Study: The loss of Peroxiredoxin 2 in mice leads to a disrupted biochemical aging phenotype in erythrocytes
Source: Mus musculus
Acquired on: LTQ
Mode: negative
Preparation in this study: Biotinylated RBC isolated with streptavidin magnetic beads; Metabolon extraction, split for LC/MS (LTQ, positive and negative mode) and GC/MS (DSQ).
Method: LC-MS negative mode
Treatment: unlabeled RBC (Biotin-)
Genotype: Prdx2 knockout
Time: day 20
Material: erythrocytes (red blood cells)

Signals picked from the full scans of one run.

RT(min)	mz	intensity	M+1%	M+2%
0.64	565.1	2.6e4	-	-
0.64	806.7	1.5e4	-	-
0.64	133.1	2.3e5	-	-
0.64	611.1	1.2e5	33	19
0.64	294.8	2.4e4	21	-
0.65	193.8	7.0e4	-	-
0.65	515.2	4.0e4	38	-
0.65	302.9	3.6e4	22	-
0.65	462.7	2.4e4	-	-
0.65	168.1	2.3e4	-	-
0.65	517.4	2.1e4	-	-
0.65	463.8	2.0e4	-	-
0.65	291.1	1.6e4	-	-
0.66	195.8	9.0e4	21	-
0.66	197.8	5.2e4	-	-
0.66	514.9	5.2e4	30	-
0.66	182.0	4.1e4	-	-
0.66	464.4	3.8e4	-	-
0.66	462.4	3.8e4	-	-
0.66	141.0	3.3e4	-	-
0.66	460.5	3.3e4	-	-
0.66	459.8	2.3e4	-	-
0.66	99.2	2.0e5	5	-
0.66	159.0	3.0e4	-	-
0.66	516.7	2.1e4	-	-
0.66	198.9	1.9e4	-	-
0.66	200.9	1.8e4	-	-
0.66	518.6	1.8e4	-	-
0.67	230.9	5.3e4	-	-
0.67	109.0	4.2e4	-	-
0.67	215.0	3.6e4	-	-
0.67	412.6	3.1e4	-	-
0.67	111.0	2.6e4	-	-
0.67	394.4	2.6e4	-	-
0.67	216.9	1.8e4	-	-
0.67	155.0	1.6e4	-	-
0.67	209.0	1.5e4	-	-
0.68	135.1	1.2e5	-	-
0.68	119.1	1.1e5	-	-
0.68	125.1	8.1e4	-	-
